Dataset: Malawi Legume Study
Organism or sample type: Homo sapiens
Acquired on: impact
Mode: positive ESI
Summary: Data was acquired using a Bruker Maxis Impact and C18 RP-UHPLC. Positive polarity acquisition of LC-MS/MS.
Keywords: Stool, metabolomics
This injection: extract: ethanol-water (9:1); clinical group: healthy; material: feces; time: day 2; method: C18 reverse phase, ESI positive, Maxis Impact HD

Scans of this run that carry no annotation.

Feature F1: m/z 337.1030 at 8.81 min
# top (>50%)
337.1056
# mid (4-15%)
335.1890 189.0068 303.3109 249.1067 133.0835 97.0631
# low (<4%)
240.1751 309.9075 239.2235 242.0840

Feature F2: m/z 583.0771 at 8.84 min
# top (>50%)
117.0915 564.5705
# high (15-50%)
175.1381 580.6960 248.8677 565.5745 184.8872 305.8742 81.0307 115.0738 581.5266 186.1211 310.8423 496.3376 99.1166 148.0486 513.8157 233.1718

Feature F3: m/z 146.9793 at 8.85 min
# top (>50%)
123.9646
# high (15-50%)
146.9821 121.9678
# mid (4-15%)
133.9593 104.0461 130.0284 123.9380 128.0781 125.9539

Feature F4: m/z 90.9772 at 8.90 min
# top (>50%)
88.0040

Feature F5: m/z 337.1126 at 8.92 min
# top (>50%)
337.1082
# mid (4-15%)
184.8853 118.8847 335.2696 185.0176 97.0645 317.2433 159.0789 200.9528 280.2920 312.8045 152.0092 283.8648 297.0482 241.2353 335.1549
# low (<4%)
268.9655

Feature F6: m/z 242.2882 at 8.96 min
# top (>50%)
242.2847
# mid (4-15%)
184.8896 136.9891 107.9675 195.9111 134.0691
# low (<4%)
83.0857 220.8626

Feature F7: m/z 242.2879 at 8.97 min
# top (>50%)
242.2839
# low (<4%)
99.1133 90.9783 165.1029 175.0926 202.8981

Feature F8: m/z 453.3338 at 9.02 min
# top (>50%)
453.3324 187.0361
# high (15-50%)
216.9216 284.8159
# mid (4-15%)
437.4265 285.8121 158.9721 216.1044 140.9068 451.2653 184.8952 382.7791 205.0483 80.9441 90.9763 271.0255 252.8767 350.3637

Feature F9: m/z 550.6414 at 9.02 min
# top (>50%)
298.3446
# high (15-50%)
299.3552 80.9460 143.1157 547.3710 226.9606 97.1034 158.9650 481.1642 547.5042 190.9046 216.9151 312.2560 299.3342 147.1171 377.0241 371.1040 409.2928

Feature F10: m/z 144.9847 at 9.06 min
# top (>50%)
121.9661
# high (15-50%)
144.9823
# mid (4-15%)
131.9621 123.9650
# low (<4%)
117.9793 122.9684 85.0407

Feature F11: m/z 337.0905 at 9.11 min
# top (>50%)
335.1578 121.0725 279.1341
# high (15-50%)
252.8845 99.0759 297.0667

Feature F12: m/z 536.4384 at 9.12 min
# top (>50%)
536.4412
# high (15-50%)
444.3756 445.3835 177.1688
# mid (4-15%)
282.2788 149.1396 200.9568 267.2069 106.0773 171.1201 299.2994 232.0792 157.1074 534.4246 533.5358 352.7994 534.5410 185.1384

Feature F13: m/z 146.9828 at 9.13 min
# top (>50%)
123.9645
# high (15-50%)
146.9792
# mid (4-15%)
133.9599 122.9702
# low (<4%)
87.0235 118.9640 86.0611 129.9716

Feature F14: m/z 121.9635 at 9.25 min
# top (>50%)
121.9663
# mid (4-15%)
100.9549 82.0304

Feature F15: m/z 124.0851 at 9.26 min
# top (>50%)
124.0870
# mid (4-15%)
123.0909 123.9616
# low (<4%)
124.0387 123.0370

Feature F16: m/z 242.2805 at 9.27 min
# top (>50%)
242.2844
# high (15-50%)
184.8864
# mid (4-15%)
86.1028 192.8765 145.0756 199.0535

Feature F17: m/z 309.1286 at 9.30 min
# top (>50%)
309.1303
# high (15-50%)
184.8878
# mid (4-15%)
307.1932 242.8426 124.1252 80.9450 82.9470 191.0815 181.0829 140.0861 165.1187 163.0712 253.1016 170.9393 249.2608

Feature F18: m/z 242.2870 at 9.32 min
# top (>50%)
242.2842
# mid (4-15%)
184.8949 182.1205 172.9565 85.0966 225.9009 126.0551 161.9673 87.9736 162.1024 170.0969 203.1463 240.2284

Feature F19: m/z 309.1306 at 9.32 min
# top (>50%)
309.1301
# high (15-50%)
80.9483 172.9882
# mid (4-15%)
307.1475 307.3809 240.9739 77.0056 257.2026 195.9678 171.0137 184.8788 286.0805 115.9619 307.2389 86.0910 90.9767

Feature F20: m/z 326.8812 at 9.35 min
# top (>50%)
90.9758 158.9647
# mid (4-15%)
190.9006 135.1170 199.0447 261.8934 279.9034 258.8929 286.9851 231.9074 182.9585 128.9509 191.0661 249.8967 283.1499 189.0479
# low (<4%)
233.8520 149.0986

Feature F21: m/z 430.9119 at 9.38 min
# top (>50%)
226.9523
# high (15-50%)
90.9760 158.9658 429.2964
# mid (4-15%)
222.0335 429.2123 170.9682 259.8972 247.1283 428.3145 428.3721 429.0294 103.0774 388.4773 286.9191 304.9865 374.1301 380.7993

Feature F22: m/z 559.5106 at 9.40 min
# top (>50%)
559.5131
# high (15-50%)
226.9505 158.9641
# mid (4-15%)
90.9731 293.2089 216.9260 352.8050 243.9421 352.9019 395.0140 82.9448 87.0426 226.8607 322.9688 497.8005 422.2371 345.7708 395.9644

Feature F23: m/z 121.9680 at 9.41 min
# top (>50%)
121.9672
# mid (4-15%)
107.0727

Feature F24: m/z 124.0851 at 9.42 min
# top (>50%)
124.0869
# low (<4%)
115.9671 84.0638 83.0596

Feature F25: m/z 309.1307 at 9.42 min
# top (>50%)
309.1315
# high (15-50%)
90.9760
# mid (4-15%)
175.0406 307.1690 156.8921 235.0956 184.0102 131.1239 207.0991

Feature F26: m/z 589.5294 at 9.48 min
# top (>50%)
587.5463
# high (15-50%)
226.9512 216.9216
# mid (4-15%)
184.8865 90.9765 420.9083 531.3250 311.2948 559.3602 265.2530 587.3836 550.8416 296.0219 169.0270 573.7977 185.8939 218.9300 158.9674

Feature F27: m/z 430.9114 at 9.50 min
# top (>50%)
226.9526
# high (15-50%)
158.9634 429.3193 90.9784 429.2817
# mid (4-15%)
184.8932 280.2729 320.8510 362.9338 229.0319 141.0707 324.7156 344.3258 255.0595 397.8015 148.0785 306.0770 252.8733

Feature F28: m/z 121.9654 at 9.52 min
# top (>50%)
121.9669
# mid (4-15%)
82.0648

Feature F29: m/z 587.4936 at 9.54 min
# top (>50%)
80.9468 584.4058 585.0596 90.9762 226.9547
# high (15-50%)
352.9105 331.2621 584.0707 584.4542 227.9577 584.7243 353.0522 532.0514 530.6893 284.9194 351.0308 507.5702 191.0132

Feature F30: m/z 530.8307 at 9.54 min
# top (>50%)
226.9528
# high (15-50%)
158.9653 90.9760
# mid (4-15%)
336.9308 164.0114 529.2607 162.9918 320.8885 275.9133 160.9649 294.9284 312.9673 465.2214 479.1599 190.9015 227.1714 381.8666 464.8176

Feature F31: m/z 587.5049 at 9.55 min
# top (>50%)
587.5035
# high (15-50%)
226.9465 584.7502
# mid (4-15%)
585.3925 584.3978 216.9321 584.0613 420.8934 311.2906 420.7919 579.1256 221.2051 486.0919 353.7950 520.8143 542.9005 190.9065 336.9333

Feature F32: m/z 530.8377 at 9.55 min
# top (>50%)
226.9514
# high (15-50%)
90.9778 158.9642
# mid (4-15%)
129.0692 464.1923 296.8774 346.7872 94.9312 320.8934 407.1700 145.1020 186.8640 226.9205 289.2071 406.7937 168.0923 206.8990 333.0093

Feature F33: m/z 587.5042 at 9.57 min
# top (>50%)
587.5010
# high (15-50%)
216.9274 352.9014
# mid (4-15%)
585.3628 226.9508 148.9432 80.9469 284.9067 179.1456 158.9633 200.9510 211.8949 522.9681 555.3828 418.8166 585.3315 352.8049 384.8515

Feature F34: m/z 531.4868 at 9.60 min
# top (>50%)
531.4862
# high (15-50%)
226.9510 158.9656
# mid (4-15%)
90.9759 227.9521
# low (<4%)
529.4643 212.1596 200.9533 395.1270 228.9620 184.8917 398.3204 363.8105 135.0084 397.8811 205.0473 267.1552 336.9023

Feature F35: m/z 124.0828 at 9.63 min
# top (>50%)
83.0597 107.0642

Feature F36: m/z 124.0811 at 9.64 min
# top (>50%)
83.0616

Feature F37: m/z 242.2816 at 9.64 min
# top (>50%)
242.2843
# high (15-50%)
107.9662
# mid (4-15%)
185.0213 100.1212 172.9812 175.0028 228.1709 228.8973 180.1771
# low (<4%)
175.0298

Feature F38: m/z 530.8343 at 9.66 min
# top (>50%)
226.9527
# high (15-50%)
90.9765
# mid (4-15%)
158.9652 184.8933 294.9352 166.1005 486.8592 346.9272 175.0384 461.0438
# low (<4%)
133.9698 397.1978 226.8830 156.9464 255.1259 284.8428 317.9608 461.1054

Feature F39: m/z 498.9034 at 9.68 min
# top (>50%)
226.9509
# high (15-50%)
90.9773 158.9642 184.8869 227.9557 294.9424 362.9300
# mid (4-15%)
476.4410 169.0869 268.9573 392.9897 193.0405 270.0542 123.0410 324.8025 435.3815 480.9956 497.2357

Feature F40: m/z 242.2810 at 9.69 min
# top (>50%)
107.9695
# high (15-50%)
113.1249 85.1052 201.0707 179.9832 228.8920

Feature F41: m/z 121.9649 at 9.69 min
# top (>50%)
121.9674
# mid (4-15%)
120.0851

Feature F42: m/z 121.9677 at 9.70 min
# top (>50%)
121.9665
# mid (4-15%)
98.9517

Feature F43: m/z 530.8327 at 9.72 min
# top (>50%)
226.9534
# high (15-50%)
158.9624 90.9736
# mid (4-15%)
184.8857 259.0787 362.9402 237.9835 240.9920 170.0270 209.0813 506.5421 292.9303 265.1429 294.2872 391.1817 465.1868 490.9813 87.9767

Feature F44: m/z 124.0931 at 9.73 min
# top (>50%)
82.0557

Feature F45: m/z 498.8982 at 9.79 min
# top (>50%)
226.9517
# high (15-50%)
158.9647 90.9783
# mid (4-15%)
294.9335 362.9270 184.8863 329.1667 497.1771 300.1591 229.0197 347.0689 429.1708 440.9574 497.2633 264.2689 296.9904 162.9052 227.9553

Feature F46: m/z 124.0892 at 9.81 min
# top (>50%)
124.0869
# low (<4%)
83.0615 107.0615

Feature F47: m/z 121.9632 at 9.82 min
# top (>50%)
121.9670
# high (15-50%)
122.0970
# mid (4-15%)
122.0705 121.0511

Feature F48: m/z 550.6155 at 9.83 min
# top (>50%)
298.3497
# high (15-50%)
226.9482 216.9255 345.2372 323.0627 419.0017 343.9870 481.1563
# mid (4-15%)
296.3191 415.1613 186.9960 319.0029 121.1065 350.9297 482.3026 547.3771 401.2949 316.9762

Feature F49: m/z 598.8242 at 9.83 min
# top (>50%)
226.9518
# high (15-50%)
362.9265 90.9767 158.9664
# mid (4-15%)
430.9240 294.9384 200.9498 482.9811 596.6032 321.2458 226.9929 573.4019 327.0336 420.7747 578.5776 455.0194 195.9782 514.9603

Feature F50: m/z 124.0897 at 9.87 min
# top (>50%)
124.0871
# low (<4%)
83.0591 84.0547 84.0819

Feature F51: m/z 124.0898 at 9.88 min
# top (>50%)
124.0873
# low (<4%)
83.0589 82.9349

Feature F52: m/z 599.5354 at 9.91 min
# top (>50%)
226.9530
# high (15-50%)
362.9276 599.5403 321.2378 430.9246 228.9601
# mid (4-15%)
90.9775 528.9901 200.9547 158.9644 227.9787 363.9371 261.0180 91.9811 530.9902 353.8150 362.8816 157.1211

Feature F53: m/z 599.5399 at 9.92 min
# top (>50%)
226.9527 599.5353 158.9651 362.9263
# high (15-50%)
294.9400 321.2406 430.9187
# mid (4-15%)
90.9748 596.6020 187.8184 322.2366 200.9537 596.4955 558.9860 328.2064 395.1164 326.2100 236.8953

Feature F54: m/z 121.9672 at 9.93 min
# top (>50%)
121.9656
# mid (4-15%)
103.9564

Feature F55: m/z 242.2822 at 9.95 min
# top (>50%)
90.9776
# high (15-50%)
107.9640 195.9922 85.1000 201.0204 131.9653 106.9519 184.9798 179.9863

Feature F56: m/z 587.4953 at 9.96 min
# top (>50%)
587.5024
# high (15-50%)
226.9547 254.9908 216.9253 352.8867 585.3809 218.9411 363.1595 123.0435 334.0673 428.9708 284.9173 321.1651 382.9719 551.0087 311.8439 353.2340 585.5236

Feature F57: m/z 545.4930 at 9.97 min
# top (>50%)
90.9771 543.5633 226.9508 158.9660 298.3426 184.8952
# high (15-50%)
243.9454 171.0023 272.1261 305.0425 140.0660 414.8810 456.9938 542.5184 294.9027 481.7106 257.0882 157.1320

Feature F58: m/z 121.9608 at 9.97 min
# top (>50%)
103.9558 87.1008

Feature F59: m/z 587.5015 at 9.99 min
# top (>50%)
587.5029
# high (15-50%)
158.9645 226.9553 216.9233
# mid (4-15%)
150.9359 90.9784 80.9470 305.2465 585.2092 274.9202 392.8875 182.0901 418.9684 342.8141 423.1801 494.8987 275.9199 395.0108

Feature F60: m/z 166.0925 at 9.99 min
# top (>50%)
124.0879
# high (15-50%)
125.0701 125.0871 148.0783
# mid (4-15%)
120.0833 123.0933 138.1287 126.0791
